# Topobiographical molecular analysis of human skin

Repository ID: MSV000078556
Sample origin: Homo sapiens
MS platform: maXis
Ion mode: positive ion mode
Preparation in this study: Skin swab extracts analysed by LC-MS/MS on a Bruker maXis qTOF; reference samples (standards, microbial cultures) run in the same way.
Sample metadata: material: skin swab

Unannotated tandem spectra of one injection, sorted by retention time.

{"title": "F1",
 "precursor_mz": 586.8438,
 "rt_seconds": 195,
 "mz": [133.086,155.069,177.112,199.097,239.148,261.129,287.147,305.160,349.183,375.197,393.207,419.229,435.219,437.233,481.264,564.298,567.330,567.830,568.331,575.844,576.346,576.841,578.321,578.823,579.325,579.830,584.356,584.859],
 "intensity": [0.28,0.07,0.08,0.07,0.05,0.09,0.07,0.12,0.07,0.07,0.13,0.05,0.06,0.13,0.10,0.11,0.14,0.06,0.06,0.44,0.24,0.17,1.00,0.45,0.18,0.05,0.44,0.28]}

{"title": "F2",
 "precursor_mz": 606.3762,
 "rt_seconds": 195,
 "mz": [111.047,133.085,177.114,199.093,217.106,239.153,243.122,261.125,349.186,393.216,437.238,438.241,503.244,576.359,578.308,578.808,583.257,586.309,589.840,597.855,598.359,598.861,600.334,600.830,601.337,601.843,604.775,606.370],
 "intensity": [0.07,0.19,0.09,0.10,0.08,0.12,0.07,0.11,0.07,0.06,0.35,0.09,0.07,0.07,0.06,0.09,0.06,0.06,0.06,0.39,0.29,0.17,0.48,0.31,0.13,0.07,0.10,1.00]}

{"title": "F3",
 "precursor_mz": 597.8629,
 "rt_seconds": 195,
 "mz": [99.045,133.086,137.058,139.013,152.094,172.071,177.114,199.095,221.141,239.148,287.146,305.161,327.207,349.186,437.233,448.254,522.831,567.299,575.291,576.278,586.305,586.826,589.338,589.854,590.351,594.809,595.821,597.857],
 "intensity": [0.07,0.15,0.07,0.07,0.07,0.07,0.08,0.10,0.06,0.07,0.08,0.17,0.07,0.14,0.16,0.07,0.07,0.09,0.08,0.09,0.17,0.10,0.23,0.22,0.17,0.12,0.10,1.00]}

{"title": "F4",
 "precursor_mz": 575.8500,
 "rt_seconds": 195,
 "mz": [133.086,155.069,177.113,195.125,199.103,217.105,221.136,239.148,243.120,261.127,283.171,287.147,305.156,349.183,373.180,389.184,391.223,404.236,437.236,481.261,523.322,545.309,547.265,567.329,567.831,568.332,568.843,575.844],
 "intensity": [0.17,0.03,0.04,0.03,0.04,0.05,0.03,0.06,0.04,0.03,0.04,0.05,0.03,0.04,0.03,0.03,0.03,0.03,0.06,0.04,0.03,0.06,0.03,0.38,0.19,0.11,0.03,1.00]}

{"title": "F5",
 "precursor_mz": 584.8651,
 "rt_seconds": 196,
 "mz": [113.059,133.085,155.068,177.112,217.102,239.149,261.131,283.171,305.156,349.183,393.211,437.236,481.264,521.251,525.281,547.274,567.331,567.832,568.337,575.845,576.345,576.851,577.341,578.319,578.819,579.325,579.827,584.859],
 "intensity": [0.09,0.25,0.12,0.06,0.11,0.06,0.09,0.06,0.10,0.09,0.10,0.20,0.12,0.07,0.06,0.06,0.26,0.10,0.06,1.00,0.49,0.22,0.06,0.63,0.61,0.18,0.06,0.40]}

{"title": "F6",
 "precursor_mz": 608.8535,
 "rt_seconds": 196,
 "mz": [111.044,131.080,133.085,177.113,199.095,261.133,287.142,305.158,306.158,327.141,331.171,393.207,415.238,419.225,437.234,481.263,586.309,589.342,597.855,598.361,598.857,599.343,600.334,600.838,601.336,606.367,606.811,606.868],
 "intensity": [0.21,0.14,0.36,0.15,0.18,0.37,0.25,0.19,0.14,0.14,0.17,0.36,0.14,0.15,0.21,0.15,0.36,0.24,0.76,0.49,0.31,0.15,1.00,0.72,0.44,0.65,0.15,0.76]}

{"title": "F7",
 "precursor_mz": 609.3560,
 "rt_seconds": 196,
 "mz": [111.044,133.086,155.070,177.111,217.103,265.166,277.093,287.149,349.190,365.135,393.210,437.239,463.243,481.261,567.331,569.320,586.306,589.337,589.854,597.854,598.357,598.859,600.336,600.836,601.343,606.371,606.870,607.367],
 "intensity": [0.17,0.34,0.23,0.33,0.20,0.18,0.26,0.17,0.31,0.17,0.19,0.28,0.21,0.21,0.21,0.21,0.29,0.27,0.31,0.72,0.61,0.25,1.00,0.87,0.23,0.54,0.76,0.54]}

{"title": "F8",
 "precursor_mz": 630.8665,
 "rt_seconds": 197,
 "mz": [111.042,133.086,173.079,177.112,199.099,261.126,305.158,349.184,350.192,393.209,437.236,454.547,481.261,482.264,507.285,589.321,608.852,609.324,611.357,619.871,620.371,620.871,622.343,622.853,623.351,628.379,628.886,630.858],
 "intensity": [0.04,0.15,0.03,0.09,0.04,0.09,0.10,0.09,0.04,0.10,0.06,0.04,0.06,0.05,0.05,0.04,0.04,0.05,0.07,0.18,0.18,0.05,0.20,0.11,0.08,0.43,0.28,1.00]}

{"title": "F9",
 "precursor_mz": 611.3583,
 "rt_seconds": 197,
 "mz": [111.043,113.060,133.084,155.071,177.113,178.117,195.125,199.095,228.131,261.129,287.151,305.156,349.180,375.205,393.210,419.232,437.234,438.244,525.298,558.827,586.302,600.335,600.834,601.340,608.315,608.841,609.344,609.846],
 "intensity": [0.12,0.11,0.27,0.09,0.12,0.06,0.07,0.06,0.07,0.10,0.08,0.09,0.09,0.08,0.14,0.07,0.09,0.11,0.07,0.06,0.07,0.43,0.35,0.15,0.23,1.00,0.88,0.29]}

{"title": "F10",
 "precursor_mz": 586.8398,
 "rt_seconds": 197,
 "mz": [133.086,137.059,177.109,195.123,199.098,239.145,243.125,283.178,287.147,305.157,393.209,419.227,437.238,482.264,525.297,567.332,567.828,575.842,576.345,576.843,578.321,578.819,579.320,579.821,584.356,584.857,585.312,586.832],
 "intensity": [0.23,0.06,0.07,0.05,0.06,0.08,0.05,0.07,0.06,0.11,0.12,0.06,0.08,0.06,0.07,0.10,0.06,0.24,0.29,0.10,0.55,0.41,0.09,0.07,0.50,0.19,0.06,1.00]}

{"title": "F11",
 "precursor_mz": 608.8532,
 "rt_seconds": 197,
 "mz": [113.060,125.060,133.085,177.113,195.123,217.108,239.150,243.121,261.133,283.171,305.156,331.172,393.211,459.219,481.268,589.341,589.847,597.857,598.362,598.858,599.363,600.334,600.838,601.336,602.345,606.369,606.871,608.846],
 "intensity": [0.05,0.06,0.17,0.05,0.06,0.08,0.08,0.07,0.10,0.06,0.06,0.06,0.07,0.05,0.09,0.16,0.05,0.37,0.12,0.12,0.05,0.42,0.40,0.07,0.06,0.44,0.33,1.00]}

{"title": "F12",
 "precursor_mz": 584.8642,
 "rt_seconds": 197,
 "mz": [111.043,133.086,155.070,173.076,195.122,199.101,277.098,305.157,331.170,349.184,371.221,393.209,437.239,459.219,463.250,481.262,482.268,514.301,564.781,567.329,575.843,576.343,576.850,577.348,578.321,578.823,579.320,584.856],
 "intensity": [0.11,0.27,0.16,0.09,0.11,0.13,0.10,0.14,0.10,0.09,0.10,0.21,0.22,0.10,0.09,0.11,0.12,0.11,0.09,0.14,0.61,0.27,0.16,0.10,1.00,0.45,0.23,0.34]}

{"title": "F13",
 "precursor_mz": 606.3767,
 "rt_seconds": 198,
 "mz": [111.044,133.086,134.091,137.060,155.070,177.113,199.095,221.137,261.132,305.158,349.182,393.207,437.239,481.261,482.264,525.294,547.266,565.282,586.300,589.851,597.857,598.361,598.861,600.335,600.837,601.340,601.840,606.370],
 "intensity": [0.05,0.13,0.03,0.04,0.05,0.03,0.06,0.03,0.06,0.09,0.05,0.08,0.10,0.10,0.04,0.06,0.03,0.05,0.08,0.04,0.66,0.31,0.11,0.45,0.29,0.10,0.06,1.00]}

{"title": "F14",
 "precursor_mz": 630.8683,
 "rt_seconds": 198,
 "mz": [111.044,133.086,134.089,175.096,217.102,221.131,239.151,305.156,349.186,371.228,393.212,437.234,481.260,482.268,525.283,608.311,611.358,619.868,620.369,620.866,622.347,622.847,623.350,623.845,628.382,628.831,628.883,630.861],
 "intensity": [0.04,0.09,0.04,0.03,0.04,0.03,0.05,0.07,0.05,0.03,0.12,0.07,0.05,0.04,0.04,0.03,0.06,0.24,0.09,0.06,0.18,0.10,0.09,0.03,0.29,0.04,0.33,1.00]}

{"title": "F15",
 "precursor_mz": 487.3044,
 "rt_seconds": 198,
 "mz": [101.062,133.088,144.072,158.018,164.930,240.113,252.126,261.128,270.115,274.146,331.167,347.167,349.184,349.696,375.200,391.202,435.217,454.162,470.270,470.775,478.787,479.285,479.789,481.262,481.764,482.269,485.267,487.298],
 "intensity": [0.09,0.15,0.10,0.09,0.09,0.10,0.09,0.10,0.10,0.16,0.09,0.14,0.10,0.09,0.10,0.12,0.12,0.09,0.24,0.10,1.00,0.43,0.30,1.00,0.34,0.18,0.10,0.88]}

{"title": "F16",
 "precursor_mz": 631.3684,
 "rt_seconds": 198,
 "mz": [133.086,151.100,239.145,283.175,305.156,349.188,393.211,437.238,438.241,481.263,525.291,565.274,569.313,589.328,608.312,612.367,619.868,620.373,620.878,622.345,622.847,623.348,624.352,628.383,628.883,629.379,629.844,631.360],
 "intensity": [0.14,0.06,0.07,0.09,0.07,0.07,0.09,0.17,0.06,0.15,0.08,0.06,0.06,0.06,0.11,0.06,0.08,0.13,0.07,0.25,0.15,0.08,0.07,0.39,0.28,0.07,0.06,1.00]}

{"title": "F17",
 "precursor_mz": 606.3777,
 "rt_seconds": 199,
 "mz": [111.044,133.087,177.112,195.122,217.102,243.121,262.136,283.177,305.156,331.174,349.185,393.210,437.235,481.267,525.290,567.321,589.345,589.847,590.345,591.306,597.857,598.357,598.862,599.361,600.335,600.835,601.343,606.372],
 "intensity": [0.03,0.16,0.06,0.04,0.04,0.04,0.03,0.04,0.04,0.03,0.05,0.04,0.09,0.08,0.04,0.03,0.06,0.04,0.04,0.04,0.29,0.30,0.11,0.06,0.41,0.28,0.09,1.00]}

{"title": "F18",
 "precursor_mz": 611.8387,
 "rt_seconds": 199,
 "mz": [133.085,139.077,217.104,243.121,261.129,262.136,287.149,305.158,349.181,350.189,371.171,393.210,419.227,437.235,481.260,482.268,525.291,565.283,569.313,591.306,600.336,600.837,601.337,601.836,608.318,608.847,609.345,609.848],
 "intensity": [0.29,0.05,0.07,0.11,0.13,0.06,0.06,0.10,0.11,0.07,0.06,0.16,0.09,0.28,0.23,0.07,0.14,0.06,0.07,0.06,0.48,0.43,0.15,0.07,0.23,1.00,0.66,0.52]}

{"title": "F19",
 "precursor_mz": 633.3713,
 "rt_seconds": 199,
 "mz": [111.042,133.085,177.113,217.108,239.147,287.151,305.156,331.178,349.186,371.237,393.214,415.253,463.265,481.263,508.268,521.255,566.287,580.838,589.347,608.313,622.349,622.848,623.353,623.871,630.330,630.859,631.361,631.863],
 "intensity": [0.08,0.21,0.11,0.06,0.13,0.07,0.06,0.07,0.12,0.05,0.11,0.09,0.09,0.11,0.06,0.06,0.06,0.06,0.06,0.13,0.53,0.26,0.14,0.07,0.41,0.95,1.00,0.51]}

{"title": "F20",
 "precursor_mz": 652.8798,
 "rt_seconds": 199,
 "mz": [133.086,155.070,177.113,195.123,217.108,243.117,261.131,283.176,305.158,349.182,393.212,394.211,437.240,481.268,525.284,569.313,641.886,642.382,642.887,643.889,644.364,644.862,645.368,649.309,650.396,650.816,650.897,652.872],
 "intensity": [0.16,0.05,0.06,0.07,0.04,0.04,0.08,0.04,0.17,0.10,0.06,0.04,0.07,0.10,0.08,0.04,0.34,0.13,0.07,0.05,0.25,0.12,0.07,0.04,0.37,0.06,0.38,1.00]}

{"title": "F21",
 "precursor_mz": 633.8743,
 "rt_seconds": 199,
 "mz": [111.044,131.072,133.086,155.067,177.112,199.095,217.108,287.152,305.154,327.200,332.174,349.185,375.204,394.217,492.291,505.242,597.294,608.310,611.354,622.348,622.848,623.356,623.850,630.331,630.857,631.359,631.862,632.359],
 "intensity": [0.05,0.06,0.25,0.05,0.14,0.05,0.05,0.05,0.05,0.06,0.05,0.11,0.06,0.11,0.05,0.05,0.05,0.05,0.08,0.43,0.25,0.17,0.05,0.28,0.97,1.00,0.49,0.20]}

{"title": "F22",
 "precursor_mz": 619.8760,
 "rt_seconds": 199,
 "mz": [111.045,133.086,137.050,151.096,153.089,155.071,195.121,199.093,217.104,261.132,265.166,349.182,375.201,393.212,437.235,481.262,501.305,525.292,589.334,610.852,611.357,611.857,612.355,613.345,616.845,617.303,618.347,619.869],
 "intensity": [0.05,0.14,0.03,0.04,0.03,0.03,0.04,0.04,0.05,0.05,0.04,0.04,0.03,0.05,0.06,0.03,0.03,0.04,0.03,0.03,0.20,0.07,0.07,0.04,0.04,0.04,0.03,1.00]}

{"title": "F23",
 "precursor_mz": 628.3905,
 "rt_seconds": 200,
 "mz": [131.069,133.085,155.068,175.094,177.111,199.094,217.105,261.130,287.148,305.157,331.173,349.184,393.209,437.233,481.261,525.287,565.288,569.321,611.352,611.857,619.870,620.369,620.870,621.373,622.347,622.850,623.356,628.384],
 "intensity": [0.05,0.17,0.03,0.03,0.07,0.04,0.05,0.10,0.04,0.05,0.03,0.06,0.07,0.07,0.07,0.06,0.03,0.04,0.06,0.06,0.38,0.22,0.12,0.05,0.43,0.21,0.08,1.00]}

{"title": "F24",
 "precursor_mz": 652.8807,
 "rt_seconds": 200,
 "mz": [113.058,133.086,195.123,217.106,261.135,287.152,305.156,349.183,375.198,393.208,437.234,477.229,481.261,525.289,547.269,565.286,570.312,633.367,641.883,642.387,642.886,644.361,644.867,645.372,649.305,650.395,650.896,652.873],
 "intensity": [0.06,0.19,0.05,0.05,0.07,0.08,0.08,0.09,0.06,0.08,0.12,0.06,0.18,0.07,0.06,0.05,0.07,0.06,0.21,0.15,0.06,0.22,0.20,0.15,0.06,0.44,0.27,1.00]}

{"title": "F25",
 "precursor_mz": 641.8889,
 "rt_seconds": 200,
 "mz": [95.052,131.077,133.086,155.074,177.112,204.075,349.187,370.190,393.204,419.229,481.257,501.291,501.327,525.299,591.342,611.821,612.333,622.316,630.339,630.832,633.366,633.871,638.312,638.842,639.353,639.844,640.332,641.880],
 "intensity": [0.10,0.10,0.20,0.06,0.09,0.06,0.10,0.06,0.09,0.07,0.06,0.05,0.06,0.08,0.07,0.07,0.11,0.07,0.12,0.17,0.11,0.07,0.20,0.25,0.16,0.28,0.12,1.00]}

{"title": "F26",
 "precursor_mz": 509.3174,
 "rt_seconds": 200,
 "mz": [111.045,133.088,144.082,177.110,217.101,326.143,337.710,348.165,349.183,403.858,404.225,464.036,478.224,479.249,481.261,491.229,492.290,492.785,500.799,501.298,501.799,502.303,503.180,503.277,503.778,504.280,507.277,509.312],
 "intensity": [0.09,0.22,0.12,0.13,0.14,0.10,0.16,0.11,0.14,0.09,0.10,0.10,0.09,0.11,0.11,0.10,0.22,0.09,0.92,0.42,0.15,0.12,0.10,0.55,0.27,0.16,0.09,1.00]}

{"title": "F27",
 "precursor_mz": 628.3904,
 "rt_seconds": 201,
 "mz": [111.044,113.057,131.072,133.085,137.062,177.114,199.098,239.150,261.130,287.147,305.158,331.176,349.183,375.199,393.212,437.238,481.265,522.808,525.289,611.356,611.863,619.869,620.373,620.877,622.349,622.847,623.354,628.383],
 "intensity": [0.07,0.05,0.04,0.20,0.03,0.06,0.05,0.04,0.04,0.04,0.09,0.03,0.10,0.07,0.10,0.08,0.08,0.03,0.07,0.05,0.04,0.36,0.19,0.13,0.46,0.24,0.08,1.00]}

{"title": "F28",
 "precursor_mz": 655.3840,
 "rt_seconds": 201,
 "mz": [112.051,113.061,133.087,177.112,199.096,239.150,261.126,283.174,305.156,327.201,349.187,375.202,393.211,419.223,437.230,481.260,525.283,593.314,630.338,630.834,633.387,644.363,644.855,645.356,652.341,652.873,653.375,653.876],
 "intensity": [0.05,0.05,0.19,0.09,0.05,0.07,0.05,0.05,0.11,0.06,0.08,0.07,0.06,0.05,0.10,0.09,0.05,0.05,0.06,0.04,0.06,0.39,0.16,0.06,0.44,1.00,0.73,0.45]}

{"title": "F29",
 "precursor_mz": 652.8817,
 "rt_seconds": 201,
 "mz": [111.045,113.059,133.087,137.060,239.151,261.134,283.174,305.155,327.202,331.170,349.184,375.199,393.208,437.235,463.256,481.261,525.289,633.367,633.870,641.883,642.389,642.887,644.363,644.862,645.367,650.398,650.897,652.873],
 "intensity": [0.04,0.04,0.23,0.04,0.03,0.03,0.03,0.12,0.04,0.03,0.03,0.03,0.05,0.07,0.03,0.04,0.04,0.07,0.05,0.25,0.10,0.04,0.27,0.11,0.05,0.40,0.28,1.00]}

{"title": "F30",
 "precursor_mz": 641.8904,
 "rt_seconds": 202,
 "mz": [111.042,113.061,133.085,155.067,175.097,177.111,199.097,221.138,287.148,327.200,331.170,371.226,375.205,389.175,393.207,437.238,438.239,481.265,525.282,547.292,566.837,569.313,600.833,633.367,633.874,634.371,638.861,641.884],
 "intensity": [0.03,0.02,0.14,0.03,0.02,0.04,0.03,0.02,0.02,0.03,0.04,0.02,0.02,0.02,0.06,0.06,0.02,0.03,0.03,0.03,0.02,0.03,0.03,0.14,0.08,0.05,0.03,1.00]}

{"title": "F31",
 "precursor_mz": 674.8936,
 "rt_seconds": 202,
 "mz": [133.087,177.115,195.125,217.107,243.118,261.129,284.173,305.161,327.192,331.178,349.187,393.210,437.235,481.263,525.286,569.313,652.855,655.371,663.893,664.402,664.902,666.375,666.877,667.375,671.837,672.412,672.906,674.886],
 "intensity": [0.20,0.08,0.04,0.06,0.07,0.06,0.05,0.05,0.04,0.05,0.08,0.07,0.07,0.08,0.14,0.06,0.05,0.05,0.23,0.14,0.09,0.21,0.06,0.11,0.04,0.50,0.34,1.00]}

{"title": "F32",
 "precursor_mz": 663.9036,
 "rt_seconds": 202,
 "mz": [111.046,133.090,221.140,243.123,261.128,277.098,393.208,415.256,419.234,437.231,477.238,525.289,569.310,633.837,641.305,652.344,653.353,653.842,655.381,655.883,656.399,656.890,660.331,660.857,661.358,661.860,662.367,663.898],
 "intensity": [0.05,0.09,0.06,0.09,0.06,0.05,0.08,0.06,0.05,0.06,0.05,0.06,0.05,0.05,0.05,0.07,0.09,0.06,0.11,0.08,0.05,0.10,0.12,0.19,0.07,0.06,0.06,1.00]}

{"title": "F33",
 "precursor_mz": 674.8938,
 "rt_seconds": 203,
 "mz": [111.045,117.091,133.087,177.111,217.104,261.133,305.159,331.172,375.196,393.208,419.234,437.234,481.260,525.287,526.292,551.299,655.389,663.895,664.401,664.896,665.390,666.376,666.875,667.384,672.410,672.835,672.913,674.886],
 "intensity": [0.03,0.03,0.12,0.07,0.05,0.06,0.08,0.04,0.03,0.06,0.03,0.05,0.04,0.04,0.03,0.03,0.04,0.16,0.16,0.09,0.04,0.16,0.10,0.07,0.47,0.04,0.31,1.00]}

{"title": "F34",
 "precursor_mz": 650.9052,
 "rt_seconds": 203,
 "mz": [131.068,133.085,155.071,175.093,177.110,199.100,243.122,261.130,305.154,337.109,349.182,393.212,437.236,481.264,482.259,492.276,505.249,525.290,569.320,633.382,641.885,642.385,642.887,644.360,644.860,645.360,645.883,650.898],
 "intensity": [0.12,0.27,0.12,0.15,0.18,0.09,0.09,0.19,0.18,0.09,0.16,0.18,0.18,0.22,0.09,0.09,0.09,0.22,0.20,0.09,0.59,0.35,0.20,0.36,0.36,0.19,0.12,1.00]}

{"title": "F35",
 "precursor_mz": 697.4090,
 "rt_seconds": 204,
 "mz": [111.046,133.086,177.111,261.135,287.149,305.160,375.202,393.212,437.236,481.265,482.263,525.287,526.291,569.314,570.316,591.293,655.351,677.901,685.908,686.417,686.912,688.383,688.888,689.391,694.422,694.925,695.428,697.400],
 "intensity": [0.06,0.11,0.12,0.10,0.16,0.06,0.07,0.09,0.15,0.13,0.08,0.10,0.14,0.11,0.06,0.06,0.06,0.06,0.14,0.17,0.08,0.18,0.13,0.11,0.72,0.54,0.28,1.00]}

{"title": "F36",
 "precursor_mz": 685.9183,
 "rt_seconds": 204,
 "mz": [133.086,137.059,177.111,217.105,283.173,287.150,349.181,427.162,507.283,525.294,610.860,633.391,652.337,655.351,655.852,663.330,676.909,677.398,677.893,678.407,682.341,682.850,682.863,683.380,683.875,684.329,684.385,685.908],
 "intensity": [0.20,0.11,0.11,0.07,0.08,0.07,0.07,0.07,0.07,0.09,0.06,0.07,0.10,0.08,0.09,0.18,0.07,0.17,0.09,0.08,0.18,0.11,0.12,0.23,0.13,0.08,0.18,1.00]}

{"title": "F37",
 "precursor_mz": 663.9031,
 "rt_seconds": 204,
 "mz": [89.061,111.043,133.087,134.087,177.111,178.116,195.126,217.104,221.144,243.118,261.133,265.162,287.146,305.161,393.207,437.238,481.264,482.267,521.259,525.279,609.311,653.341,655.380,655.886,656.381,656.893,662.356,663.897],
 "intensity": [0.02,0.03,0.15,0.02,0.08,0.03,0.03,0.03,0.03,0.02,0.03,0.03,0.03,0.05,0.03,0.04,0.04,0.03,0.03,0.03,0.04,0.03,0.12,0.09,0.06,0.02,0.03,1.00]}

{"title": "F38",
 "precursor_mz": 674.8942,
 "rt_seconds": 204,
 "mz": [111.045,133.086,144.075,177.112,199.094,217.105,261.131,287.147,305.155,327.200,331.177,349.182,393.211,437.237,481.261,525.287,569.315,655.383,655.880,663.897,664.397,665.395,666.375,666.875,667.377,672.410,672.911,674.885],
 "intensity": [0.03,0.13,0.03,0.07,0.03,0.03,0.04,0.05,0.03,0.03,0.03,0.07,0.04,0.06,0.11,0.07,0.04,0.03,0.03,0.18,0.08,0.03,0.15,0.08,0.04,0.43,0.30,1.00]}

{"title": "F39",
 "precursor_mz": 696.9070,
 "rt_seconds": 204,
 "mz": [111.044,131.068,133.087,177.112,217.100,239.148,261.130,283.179,287.143,306.167,331.174,349.183,371.172,437.231,481.261,525.287,569.316,570.343,635.313,685.911,686.917,688.386,688.886,689.393,689.887,694.424,694.922,696.898],
 "intensity": [0.08,0.06,0.25,0.07,0.04,0.04,0.05,0.04,0.04,0.04,0.04,0.05,0.03,0.06,0.11,0.07,0.06,0.04,0.04,0.19,0.04,0.15,0.06,0.04,0.04,0.38,0.24,1.00]}

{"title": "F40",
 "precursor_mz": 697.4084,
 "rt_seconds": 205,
 "mz": [111.044,133.085,175.105,177.113,243.121,261.128,287.151,327.200,393.215,419.228,437.233,463.250,525.283,565.276,569.310,655.328,674.882,677.373,677.403,677.895,685.907,686.408,688.387,688.890,694.423,694.924,695.430,697.402],
 "intensity": [0.13,0.42,0.08,0.09,0.11,0.12,0.09,0.08,0.12,0.08,0.17,0.07,0.14,0.08,0.14,0.08,0.08,0.08,0.08,0.07,0.18,0.12,0.23,0.12,0.66,0.59,0.20,1.00]}

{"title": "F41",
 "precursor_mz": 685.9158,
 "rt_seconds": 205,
 "mz": [133.087,177.111,192.015,217.106,287.147,349.180,393.213,541.259,568.160,569.309,569.378,571.230,638.505,655.848,674.357,674.858,675.340,676.871,677.399,677.866,678.409,682.346,682.865,683.374,683.877,684.336,684.384,685.911],
 "intensity": [0.26,0.11,0.07,0.07,0.07,0.06,0.09,0.06,0.06,0.06,0.06,0.06,0.06,0.07,0.07,0.09,0.09,0.09,0.11,0.07,0.09,0.12,0.38,0.27,0.09,0.09,0.07,1.00]}

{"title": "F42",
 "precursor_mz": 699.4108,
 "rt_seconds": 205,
 "mz": [133.086,177.114,217.101,221.142,261.135,283.177,331.174,349.185,415.258,419.227,437.232,463.247,481.261,525.290,547.291,569.311,674.881,686.922,688.387,688.888,689.389,689.887,695.421,695.938,696.370,696.898,697.401,697.900],
 "intensity": [0.14,0.06,0.03,0.04,0.03,0.04,0.03,0.06,0.05,0.04,0.04,0.05,0.08,0.03,0.03,0.03,0.03,0.03,0.19,0.11,0.08,0.02,0.03,0.03,0.27,1.00,0.72,0.37]}

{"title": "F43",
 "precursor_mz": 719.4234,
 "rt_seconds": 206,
 "mz": [133.087,155.071,175.096,178.116,195.127,261.133,305.158,375.206,393.210,437.235,481.266,482.270,525.287,569.318,677.872,699.903,707.919,708.425,708.931,710.401,710.908,711.398,716.344,716.438,716.847,716.935,717.440,719.414],
 "intensity": [0.31,0.09,0.05,0.05,0.06,0.04,0.05,0.04,0.08,0.09,0.10,0.05,0.13,0.07,0.04,0.05,0.06,0.14,0.06,0.07,0.08,0.05,0.05,0.64,0.05,0.73,0.26,1.00]}

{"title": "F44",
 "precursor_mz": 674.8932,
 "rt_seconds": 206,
 "mz": [111.044,113.061,131.070,133.086,134.088,157.087,175.096,177.111,199.099,239.148,243.120,265.168,331.176,393.207,437.239,481.256,525.289,655.382,655.877,663.897,664.397,664.901,666.373,666.877,668.395,672.408,672.913,674.887],
 "intensity": [0.12,0.08,0.10,0.53,0.10,0.08,0.10,0.23,0.11,0.11,0.08,0.09,0.11,0.09,0.10,0.17,0.08,0.12,0.13,0.24,0.09,0.12,0.15,0.12,0.07,0.60,0.55,1.00]}

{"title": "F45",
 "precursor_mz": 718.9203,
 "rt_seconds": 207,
 "mz": [131.071,133.087,177.111,199.095,239.145,287.153,305.156,331.174,349.182,353.219,375.207,393.207,437.233,463.248,525.285,526.295,565.294,690.410,707.928,708.431,708.928,710.410,710.896,711.392,715.857,716.438,716.940,718.911],
 "intensity": [0.06,0.18,0.07,0.05,0.05,0.05,0.09,0.07,0.05,0.07,0.05,0.10,0.05,0.05,0.11,0.05,0.05,0.07,0.08,0.06,0.06,0.12,0.06,0.06,0.05,0.49,0.46,1.00]}

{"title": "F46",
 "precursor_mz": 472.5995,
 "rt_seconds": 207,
 "mz": [133.086,177.113,217.105,247.113,261.135,269.145,296.152,349.183,355.859,365.899,393.217,437.235,438.236,459.257,459.929,460.276,463.313,464.939,465.267,466.425,466.928,467.258],
 "intensity": [0.37,0.14,0.12,0.23,0.21,0.10,0.15,0.15,0.13,0.11,0.12,0.31,0.19,0.32,0.29,0.12,0.11,0.59,0.32,0.12,1.00,0.18]}

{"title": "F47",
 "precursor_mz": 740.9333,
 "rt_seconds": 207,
 "mz": [131.070,133.085,177.113,195.123,243.125,261.132,287.144,305.155,327.202,393.209,437.240,481.266,482.272,503.243,525.283,569.314,613.350,707.836,729.936,730.444,730.954,732.417,732.919,733.414,738.448,738.950,739.124,740.925],
 "intensity": [0.05,0.17,0.05,0.04,0.04,0.06,0.05,0.05,0.04,0.06,0.09,0.08,0.04,0.04,0.10,0.06,0.04,0.05,0.07,0.08,0.04,0.13,0.04,0.04,0.52,0.40,0.04,1.00]}

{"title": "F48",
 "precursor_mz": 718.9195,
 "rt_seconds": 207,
 "mz": [111.046,113.060,133.086,177.113,217.102,261.127,262.134,287.148,305.161,331.173,349.180,393.211,419.229,437.234,481.262,525.289,526.291,569.315,707.919,708.423,708.925,710.397,710.897,711.408,712.455,716.436,716.937,718.911],
 "intensity": [0.02,0.03,0.12,0.06,0.02,0.02,0.02,0.02,0.05,0.02,0.04,0.04,0.02,0.07,0.06,0.06,0.03,0.03,0.09,0.09,0.06,0.09,0.10,0.06,0.02,0.55,0.36,1.00]}

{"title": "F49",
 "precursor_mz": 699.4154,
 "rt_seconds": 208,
 "mz": [111.047,133.086,155.070,177.110,195.124,221.135,239.149,261.130,265.162,287.152,349.182,375.203,393.208,437.236,463.258,481.265,525.293,569.313,677.916,688.387,688.889,695.423,695.934,696.370,696.896,697.399,697.898,699.406],
 "intensity": [0.03,0.12,0.03,0.02,0.02,0.02,0.02,0.02,0.02,0.03,0.02,0.02,0.03,0.02,0.02,0.03,0.03,0.02,0.02,0.06,0.02,0.02,0.02,0.03,0.34,0.19,0.12,1.00]}

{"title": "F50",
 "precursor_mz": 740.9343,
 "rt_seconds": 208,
 "mz": [133.087,137.057,177.111,261.131,305.161,349.182,350.187,393.207,419.231,437.240,459.260,481.262,482.266,569.315,609.285,613.343,614.348,623.359,716.438,718.881,721.391,729.936,730.447,732.418,732.907,738.446,738.952,740.924],
 "intensity": [0.11,0.05,0.10,0.05,0.07,0.06,0.04,0.08,0.04,0.06,0.05,0.10,0.06,0.06,0.04,0.04,0.04,0.04,0.04,0.05,0.05,0.07,0.05,0.04,0.07,0.24,0.37,1.00]}

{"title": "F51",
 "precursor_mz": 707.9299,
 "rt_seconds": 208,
 "mz": [89.059,111.045,131.070,133.085,134.090,175.099,177.112,199.102,243.126,261.134,287.155,305.162,331.174,349.183,375.200,393.212,415.255,437.231,481.270,677.391,686.404,688.384,699.413,699.906,704.257,704.877,705.401,707.924],
 "intensity": [0.04,0.03,0.04,0.16,0.03,0.04,0.07,0.04,0.08,0.04,0.06,0.07,0.05,0.06,0.03,0.06,0.03,0.05,0.05,0.04,0.03,0.04,0.11,0.09,0.03,0.04,0.04,1.00]}
